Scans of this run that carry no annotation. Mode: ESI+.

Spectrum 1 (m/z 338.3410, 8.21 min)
{114.097, 74}; {125.002, 167}; {177.162, 66}; {184.041, 86}; {184.073, 1000}; {185.077, 53}; {225.101, 43}; {228.242, 42}; {264.270, 188}; {276.874, 42}

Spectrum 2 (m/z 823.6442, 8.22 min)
{146.985, 42}; {184.075, 1000}; {185.076, 107}; {638.576, 48}; {639.593, 32}; {640.587, 115}; {641.578, 50}; {642.591, 41}; {764.578, 82}; {765.564, 35}; {821.437, 30}; {821.516, 31}

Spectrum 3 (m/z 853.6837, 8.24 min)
{146.983, 193}; {184.074, 1000}; {185.071, 34}; {300.288, 37}; {313.272, 46}; {649.635, 33}; {670.444, 34}; {670.613, 757}; {671.620, 287}; {672.584, 31}; {672.629, 104}; {794.612, 314}; {795.483, 34}; {795.611, 278}; {796.607, 100}; {851.571, 39}; {853.671, 407}

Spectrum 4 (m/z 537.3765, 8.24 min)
{109.109, 40}; {123.131, 35}; {147.978, 91}; {148.008, 91}; {184.068, 53}; {197.152, 34}; {208.890, 36}; {225.110, 199}; {226.093, 33}; {227.128, 34}; {281.142, 47}; {283.279, 46}; {311.297, 57}; {313.247, 40}; {313.273, 73}; {377.230, 33}; {377.265, 35}; {416.370, 33}; {442.352, 32}; {484.247, 52}; {495.281, 36}; {496.293, 65}; {497.291, 32}; {514.163, 35}; {520.268, 38}; {534.300, 52}; {535.384, 42}; {537.377, 1000}

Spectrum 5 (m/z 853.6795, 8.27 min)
{104.112, 31}; {125.001, 44}; {146.982, 110}; {184.075, 1000}; {185.078, 53}; {186.082, 31}; {300.290, 30}; {652.586, 41}; {668.600, 30}; {669.613, 42}; {670.424, 63}; {670.483, 69}; {670.611, 856}; {671.618, 335}; {672.545, 33}; {672.608, 110}; {794.491, 52}; {794.598, 460}; {795.482, 40}; {795.613, 289}; {796.560, 60}; {796.616, 93}; {850.609, 40}; {851.671, 79}; {853.683, 432}

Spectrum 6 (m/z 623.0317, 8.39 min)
{125.993, 70}; {184.074, 63}; {248.982, 49}; {269.935, 49}; {287.948, 56}; {289.943, 59}; {290.929, 69}; {291.933, 42}; {292.926, 39}; {311.928, 44}; {331.957, 166}; {333.951, 88}; {336.953, 45}; {349.956, 40}; {351.960, 123}; {352.942, 45}; {353.945, 61}; {373.964, 68}; {393.970, 327}; {411.971, 38}; {413.971, 202}; {414.959, 53}; {415.976, 128}; {455.987, 234}; {457.978, 82}; {475.990, 286}; {476.994, 42}; {477.991, 383}; {496.003, 38}; {540.004, 957}; {541.006, 93}; {558.016, 334}; {559.028, 51}; {621.427, 60}; {621.465, 69}; {623.033, 1000}

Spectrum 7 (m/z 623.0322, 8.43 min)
{208.964, 35}; {264.934, 42}; {269.933, 54}; {287.948, 67}; {289.935, 94}; {290.928, 58}; {291.941, 65}; {329.957, 55}; {331.952, 117}; {332.936, 41}; {333.952, 66}; {349.952, 42}; {351.963, 97}; {352.950, 53}; {353.953, 51}; {371.972, 39}; {373.973, 59}; {393.971, 270}; {395.971, 43}; {411.981, 47}; {413.971, 119}; {415.974, 152}; {455.985, 207}; {457.983, 83}; {475.994, 222}; {476.993, 64}; {477.987, 391}; {478.976, 57}; {539.885, 50}; {540.007, 1000}; {541.009, 143}; {558.015, 279}; {559.020, 74}; {621.435, 65}; {621.483, 45}; {623.032, 832}

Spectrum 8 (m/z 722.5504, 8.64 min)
{137.065, 37}; {149.131, 35}; {158.966, 36}; {174.953, 38}; {184.075, 1000}; {185.073, 90}; {186.077, 67}; {201.970, 39}; {216.918, 43}; {226.913, 40}; {226.957, 54}; {229.890, 38}; {244.978, 66}; {313.283, 56}; {337.088, 35}; {470.220, 45}; {603.453, 41}; {719.507, 84}; {720.485, 62}; {720.587, 54}; {722.559, 711}

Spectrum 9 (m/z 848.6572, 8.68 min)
{109.103, 43}; {117.071, 31}; {146.986, 32}; {148.004, 31}; {184.072, 1000}; {185.079, 78}; {200.955, 54}; {216.916, 35}; {281.137, 32}; {336.929, 33}; {424.045, 30}; {477.323, 31}; {579.400, 36}; {665.610, 31}; {668.586, 37}; {669.521, 31}; {670.605, 118}; {794.547, 71}; {794.593, 78}; {794.649, 32}; {845.528, 39}; {846.610, 37}; {848.649, 222}

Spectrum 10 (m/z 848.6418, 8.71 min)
{124.997, 81}; {146.987, 51}; {162.052, 48}; {184.074, 1000}; {185.078, 186}; {226.946, 129}; {242.116, 48}; {285.189, 43}; {353.069, 42}; {504.854, 43}; {529.477, 55}; {614.822, 44}; {620.193, 45}; {666.585, 78}; {669.125, 44}; {670.545, 61}; {670.585, 85}; {722.561, 54}; {794.607, 54}; {795.598, 44}; {846.558, 49}; {846.610, 44}

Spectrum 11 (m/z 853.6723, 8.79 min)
{146.097, 68}; {146.982, 381}; {158.965, 60}; {174.956, 110}; {184.038, 84}; {184.074, 928}; {187.111, 60}; {200.957, 82}; {218.903, 65}; {226.952, 83}; {264.226, 62}; {284.932, 70}; {386.997, 65}; {484.181, 60}; {485.274, 69}; {554.784, 86}; {569.382, 60}; {615.494, 64}; {649.636, 65}; {668.536, 66}; {668.601, 88}; {670.604, 1000}; {671.513, 74}; {671.613, 404}; {672.495, 73}; {672.619, 131}; {792.564, 88}; {794.603, 660}; {795.420, 69}; {795.594, 260}; {796.543, 69}; {796.619, 135}; {849.676, 70}; {850.657, 84}; {851.588, 89}; {853.680, 519}

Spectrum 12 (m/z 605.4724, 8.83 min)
{115.076, 37}; {135.008, 40}; {142.936, 38}; {184.071, 43}; {184.894, 63}; {200.868, 49}; {200.952, 122}; {284.795, 38}; {293.209, 64}; {294.209, 50}; {303.233, 56}; {313.281, 45}; {324.893, 39}; {337.221, 41}; {349.236, 52}; {352.796, 46}; {602.453, 56}; {603.457, 226}; {603.526, 86}; {605.466, 1000}

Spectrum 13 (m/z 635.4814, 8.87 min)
{158.968, 107}; {184.070, 56}; {184.115, 47}; {194.118, 61}; {226.950, 238}; {239.224, 47}; {250.880, 47}; {252.883, 66}; {264.267, 60}; {294.178, 50}; {305.188, 50}; {311.291, 73}; {313.267, 58}; {323.219, 562}; {324.221, 60}; {338.150, 55}; {339.294, 80}; {351.261, 49}; {386.286, 45}; {632.405, 44}; {632.488, 141}; {633.481, 91}; {635.485, 1000}

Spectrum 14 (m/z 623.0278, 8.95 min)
{125.994, 42}; {208.966, 50}; {226.946, 93}; {269.936, 70}; {289.949, 87}; {290.927, 61}; {291.937, 89}; {329.962, 62}; {331.953, 199}; {332.945, 47}; {333.953, 68}; {351.955, 83}; {352.951, 46}; {353.937, 60}; {354.943, 44}; {373.938, 47}; {393.922, 51}; {393.968, 226}; {411.985, 63}; {413.978, 128}; {415.970, 111}; {455.990, 226}; {456.995, 44}; {457.969, 48}; {475.990, 186}; {477.991, 451}; {478.997, 120}; {496.005, 48}; {540.005, 1000}; {541.004, 69}; {558.014, 250}; {559.031, 45}; {619.464, 57}; {620.459, 52}; {621.471, 53}; {623.029, 839}

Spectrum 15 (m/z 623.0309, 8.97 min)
{183.956, 54}; {186.963, 57}; {216.923, 102}; {226.951, 106}; {245.933, 72}; {247.938, 104}; {274.927, 75}; {289.941, 80}; {290.919, 59}; {291.932, 97}; {311.288, 57}; {329.954, 75}; {331.957, 181}; {333.952, 84}; {340.364, 55}; {351.961, 154}; {353.953, 81}; {373.958, 52}; {393.908, 51}; {393.973, 165}; {395.960, 76}; {413.980, 236}; {415.977, 155}; {455.985, 233}; {457.982, 56}; {475.997, 245}; {477.985, 537}; {539.902, 83}; {540.005, 1000}; {540.971, 63}; {541.009, 120}; {558.014, 419}; {559.019, 92}; {620.495, 58}; {621.373, 52}; {623.030, 964}

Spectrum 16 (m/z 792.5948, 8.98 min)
{120.968, 34}; {121.992, 31}; {146.979, 51}; {150.140, 34}; {150.920, 35}; {158.965, 31}; {184.074, 543}; {185.072, 75}; {186.076, 36}; {200.952, 79}; {216.926, 76}; {218.923, 48}; {226.923, 40}; {226.955, 212}; {252.870, 44}; {310.841, 33}; {322.140, 32}; {352.900, 31}; {428.241, 44}; {430.870, 42}; {459.219, 36}; {542.248, 31}; {560.253, 38}; {611.479, 31}; {612.529, 45}; {613.559, 48}; {631.462, 34}; {631.563, 46}; {645.506, 37}; {729.455, 33}; {789.558, 37}; {790.555, 34}; {792.591, 1000}

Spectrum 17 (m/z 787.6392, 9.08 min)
{125.007, 36}; {158.967, 41}; {176.057, 43}; {184.073, 1000}; {185.074, 110}; {216.922, 40}; {226.951, 49}; {240.900, 41}; {252.236, 34}; {304.937, 36}; {311.847, 34}; {350.840, 32}; {352.203, 33}; {380.919, 33}; {381.002, 45}; {405.311, 734}; {406.306, 394}; {407.315, 61}; {421.217, 36}; {423.328, 153}; {424.322, 71}; {425.325, 47}; {446.337, 110}; {514.784, 34}; {784.554, 53}; {785.474, 51}

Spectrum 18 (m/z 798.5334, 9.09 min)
{104.091, 39}; {120.966, 71}; {158.927, 47}; {177.006, 40}; {183.985, 41}; {184.074, 1000}; {185.079, 81}; {195.004, 33}; {200.959, 50}; {216.921, 72}; {226.954, 190}; {294.942, 34}; {320.863, 36}; {441.248, 32}; {456.855, 38}; {459.215, 51}; {459.252, 81}; {460.183, 38}; {460.247, 59}; {460.981, 33}; {542.258, 56}; {543.281, 35}; {613.566, 34}; {615.417, 49}; {615.487, 114}; {617.499, 36}; {631.489, 44}; {633.496, 55}; {739.409, 50}; {739.466, 55}; {739.509, 40}; {740.516, 47}; {795.626, 37}; {796.459, 38}; {796.525, 41}; {798.534, 83}

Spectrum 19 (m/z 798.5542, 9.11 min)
{105.058, 50}; {134.999, 45}; {146.978, 111}; {184.073, 1000}; {200.947, 94}; {216.923, 145}; {218.923, 58}; {226.913, 51}; {226.948, 221}; {234.919, 43}; {305.976, 49}; {315.063, 45}; {320.861, 101}; {339.291, 137}; {388.850, 66}; {430.282, 54}; {441.210, 55}; {441.243, 61}; {459.185, 64}; {459.227, 196}; {459.255, 169}; {522.887, 43}; {613.542, 101}; {615.382, 46}; {615.489, 238}; {616.508, 44}; {631.479, 57}; {633.506, 63}; {660.522, 45}; {738.594, 47}; {739.433, 53}; {739.479, 76}; {740.476, 64}; {795.438, 62}; {796.474, 131}

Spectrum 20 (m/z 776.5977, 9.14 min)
{184.074, 1000}; {185.076, 98}; {200.952, 97}; {216.924, 36}; {226.955, 55}; {336.903, 32}; {776.600, 338}

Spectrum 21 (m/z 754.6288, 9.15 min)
{155.148, 79}; {158.967, 130}; {184.885, 64}; {196.203, 56}; {208.129, 84}; {208.208, 1000}; {209.211, 258}; {210.206, 69}; {216.900, 70}; {216.922, 60}; {218.906, 66}; {226.216, 197}; {226.952, 125}; {227.220, 50}; {232.898, 64}; {236.236, 218}; {254.251, 58}; {256.947, 54}; {280.994, 62}; {296.915, 51}; {383.135, 74}; {408.878, 53}; {422.158, 58}; {544.543, 55}; {556.551, 87}; {559.527, 51}; {574.542, 66}; {575.562, 51}; {621.485, 57}; {645.586, 51}; {752.487, 92}

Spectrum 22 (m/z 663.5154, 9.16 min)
{158.968, 157}; {184.890, 106}; {190.917, 51}; {216.921, 64}; {226.949, 408}; {232.054, 48}; {252.879, 185}; {320.866, 173}; {321.240, 81}; {326.773, 54}; {351.243, 241}; {352.251, 85}; {407.261, 67}; {416.948, 54}; {498.922, 48}; {623.405, 48}; {659.486, 48}; {660.478, 48}; {660.518, 84}; {661.506, 89}; {663.519, 1000}

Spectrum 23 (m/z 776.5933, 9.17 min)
{146.985, 41}; {164.921, 43}; {174.148, 32}; {184.074, 1000}; {185.081, 104}; {186.081, 37}; {200.954, 161}; {226.948, 125}; {339.283, 46}; {486.264, 37}; {776.601, 190}

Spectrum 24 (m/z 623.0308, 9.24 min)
{107.973, 56}; {158.971, 63}; {164.921, 53}; {200.956, 103}; {216.923, 206}; {226.952, 421}; {264.938, 63}; {269.944, 59}; {288.936, 69}; {290.932, 83}; {291.943, 124}; {329.957, 64}; {331.954, 166}; {333.952, 73}; {351.961, 194}; {352.951, 53}; {353.950, 75}; {393.969, 360}; {395.976, 113}; {411.981, 60}; {413.910, 62}; {413.971, 257}; {414.960, 70}; {415.964, 222}; {455.963, 166}; {456.981, 111}; {457.983, 112}; {475.986, 189}; {477.945, 95}; {477.991, 324}; {540.010, 1000}; {540.968, 96}; {541.013, 121}; {558.016, 256}; {619.384, 55}; {623.031, 846}

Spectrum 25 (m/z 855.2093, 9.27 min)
{146.978, 18}; {158.968, 20}; {164.929, 11}; {184.073, 33}; {216.923, 36}; {218.923, 16}; {226.949, 35}; {232.909, 14}; {265.975, 15}; {285.976, 19}; {299.060, 24}; {300.074, 21}; {301.054, 12}; {355.063, 51}; {356.068, 20}; {357.068, 25}; {359.020, 17}; {371.112, 15}; {372.105, 12}; {375.067, 12}; {431.095, 16}; {633.501, 12}; {670.608, 35}; {671.592, 18}; {671.619, 22}; {717.544, 12}; {785.469, 13}; {787.488, 14}; {787.540, 14}; {794.600, 29}; {795.612, 28}; {851.592, 12}; {853.502, 15}; {853.600, 19}; {853.671, 30}; {855.207, 1000}

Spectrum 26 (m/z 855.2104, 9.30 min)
{115.076, 27}; {135.000, 41}; {146.979, 31}; {164.929, 27}; {165.010, 33}; {174.954, 30}; {184.027, 25}; {184.074, 62}; {200.947, 39}; {216.919, 36}; {224.055, 30}; {226.942, 75}; {256.978, 27}; {270.974, 34}; {299.076, 75}; {301.062, 33}; {310.925, 30}; {353.870, 26}; {356.069, 43}; {357.066, 31}; {359.026, 27}; {379.910, 24}; {380.967, 24}; {412.856, 24}; {514.900, 28}; {528.363, 23}; {582.784, 24}; {670.614, 76}; {671.620, 24}; {787.471, 26}; {794.602, 45}; {795.598, 46}; {818.558, 25}; {853.593, 35}; {853.665, 55}; {855.202, 1000}

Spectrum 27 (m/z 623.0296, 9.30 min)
{158.961, 200}; {200.953, 72}; {209.960, 65}; {216.882, 78}; {216.925, 140}; {218.919, 74}; {226.941, 168}; {227.959, 94}; {265.930, 88}; {269.925, 65}; {289.889, 104}; {299.184, 87}; {309.950, 91}; {331.957, 119}; {340.365, 69}; {351.956, 193}; {391.964, 82}; {393.938, 67}; {393.972, 130}; {395.963, 105}; {413.976, 137}; {415.970, 281}; {416.946, 65}; {455.974, 206}; {457.978, 114}; {475.990, 241}; {477.913, 73}; {477.994, 399}; {478.991, 125}; {539.901, 69}; {540.006, 1000}; {541.021, 154}; {558.004, 344}; {559.023, 85}; {621.407, 73}; {623.026, 880}

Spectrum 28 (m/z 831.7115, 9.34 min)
{146.983, 31}; {158.962, 86}; {162.048, 30}; {184.072, 1000}; {185.058, 31}; {200.953, 39}; {216.921, 129}; {218.911, 55}; {226.945, 222}; {336.925, 45}; {352.894, 39}; {362.924, 35}; {633.485, 38}; {652.609, 35}

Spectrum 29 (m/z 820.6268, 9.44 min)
{135.008, 26}; {158.962, 43}; {182.902, 25}; {184.070, 85}; {216.926, 96}; {218.921, 47}; {226.952, 142}; {287.991, 25}; {352.891, 47}; {357.067, 26}; {362.931, 26}; {447.133, 27}; {463.220, 88}; {640.572, 27}; {686.614, 36}; {820.627, 1000}

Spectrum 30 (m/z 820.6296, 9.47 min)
{158.967, 57}; {200.950, 28}; {203.060, 29}; {216.923, 112}; {218.925, 60}; {226.954, 167}; {227.939, 29}; {243.940, 49}; {274.893, 32}; {277.203, 29}; {322.997, 26}; {342.868, 27}; {378.914, 30}; {412.808, 26}; {436.993, 26}; {447.903, 26}; {463.221, 92}; {525.340, 32}; {638.586, 31}; {686.630, 30}; {687.622, 38}; {761.536, 26}; {817.631, 31}; {818.542, 35}; {818.604, 32}; {820.625, 1000}

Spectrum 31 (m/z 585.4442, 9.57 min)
{107.967, 52}; {130.995, 43}; {158.967, 193}; {166.919, 57}; {175.022, 64}; {176.067, 111}; {200.957, 53}; {216.914, 64}; {226.946, 69}; {238.008, 46}; {243.948, 74}; {252.879, 74}; {373.917, 58}; {529.356, 53}; {529.398, 57}; {585.448, 1000}

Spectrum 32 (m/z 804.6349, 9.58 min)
{132.992, 44}; {135.004, 90}; {146.983, 45}; {158.956, 65}; {184.076, 246}; {200.947, 101}; {216.925, 86}; {226.892, 48}; {226.954, 584}; {270.970, 158}; {326.898, 52}; {336.911, 57}; {362.914, 79}; {475.282, 43}; {512.324, 42}; {601.442, 44}; {641.176, 45}; {666.432, 42}; {741.497, 44}; {761.014, 46}; {804.634, 1000}

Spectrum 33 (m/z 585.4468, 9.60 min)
{107.965, 67}; {135.006, 123}; {158.966, 152}; {175.041, 97}; {176.068, 80}; {190.924, 79}; {216.917, 69}; {226.945, 133}; {263.205, 48}; {333.164, 56}; {529.382, 117}; {556.483, 57}; {585.447, 1000}

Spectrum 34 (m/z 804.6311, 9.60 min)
{107.970, 37}; {124.959, 30}; {134.999, 67}; {158.967, 154}; {177.015, 37}; {184.074, 202}; {195.002, 30}; {200.945, 56}; {203.033, 34}; {211.066, 28}; {216.921, 42}; {226.910, 55}; {226.949, 536}; {227.955, 47}; {232.897, 30}; {244.970, 33}; {256.978, 34}; {259.076, 30}; {260.939, 61}; {270.976, 70}; {294.940, 96}; {306.898, 32}; {337.197, 28}; {362.929, 45}; {394.872, 40}; {397.214, 30}; {406.963, 29}; {421.814, 30}; {430.910, 31}; {468.822, 29}; {642.555, 29}; {801.504, 40}; {801.602, 38}; {804.634, 1000}

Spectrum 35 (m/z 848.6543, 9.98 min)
{158.964, 68}; {200.942, 35}; {216.921, 63}; {218.925, 30}; {226.952, 152}; {235.908, 36}; {269.237, 37}; {270.991, 34}; {370.980, 37}; {446.819, 32}; {518.304, 35}; {614.565, 36}; {844.736, 31}; {846.334, 31}; {848.653, 1000}

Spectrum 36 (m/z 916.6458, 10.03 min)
{158.970, 58}; {176.067, 60}; {200.946, 65}; {216.928, 87}; {226.953, 267}; {291.878, 57}; {374.967, 63}; {404.901, 100}; {451.920, 54}; {509.762, 58}; {643.138, 55}; {684.019, 56}; {713.355, 57}; {848.496, 71}; {848.664, 1000}; {849.589, 145}; {849.657, 488}; {850.543, 57}; {850.592, 80}; {850.668, 278}; {851.680, 67}; {871.654, 85}

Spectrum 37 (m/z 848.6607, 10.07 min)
{148.976, 37}; {158.940, 41}; {158.965, 33}; {216.929, 54}; {218.914, 35}; {226.954, 176}; {352.894, 38}; {382.986, 30}; {383.316, 31}; {514.029, 30}; {848.664, 1000}

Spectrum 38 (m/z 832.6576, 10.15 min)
{135.006, 83}; {158.965, 64}; {184.069, 170}; {185.073, 55}; {200.956, 68}; {216.920, 158}; {218.918, 147}; {226.951, 433}; {244.978, 59}; {283.116, 39}; {288.852, 43}; {312.042, 41}; {352.893, 93}; {354.888, 54}; {355.981, 44}; {362.922, 88}; {408.961, 43}; {420.893, 83}; {505.893, 41}; {652.619, 74}; {653.596, 53}; {832.665, 1000}

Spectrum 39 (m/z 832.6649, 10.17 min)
{158.966, 105}; {184.071, 217}; {200.956, 66}; {218.070, 26}; {218.926, 38}; {226.950, 204}; {234.966, 24}; {267.099, 24}; {270.943, 28}; {270.987, 56}; {294.939, 30}; {299.093, 24}; {352.896, 54}; {362.896, 23}; {422.874, 24}; {423.139, 26}; {506.282, 26}; {832.662, 1000}

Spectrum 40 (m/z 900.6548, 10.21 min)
{158.960, 59}; {200.954, 66}; {216.923, 75}; {226.952, 398}; {243.943, 82}; {272.982, 66}; {294.941, 117}; {337.061, 54}; {354.052, 63}; {362.930, 105}; {394.852, 47}; {420.867, 56}; {465.248, 49}; {491.929, 61}; {832.499, 62}; {832.568, 60}; {832.660, 1000}; {833.570, 81}; {833.641, 333}; {834.675, 111}

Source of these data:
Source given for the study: animalia
MS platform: maXis
Preparation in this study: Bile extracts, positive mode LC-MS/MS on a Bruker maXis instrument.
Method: positive mode LC-MS/MS, maXis
Material: bile
Project: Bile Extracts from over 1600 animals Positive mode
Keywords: Bile Acids, Animals, Bile Salts
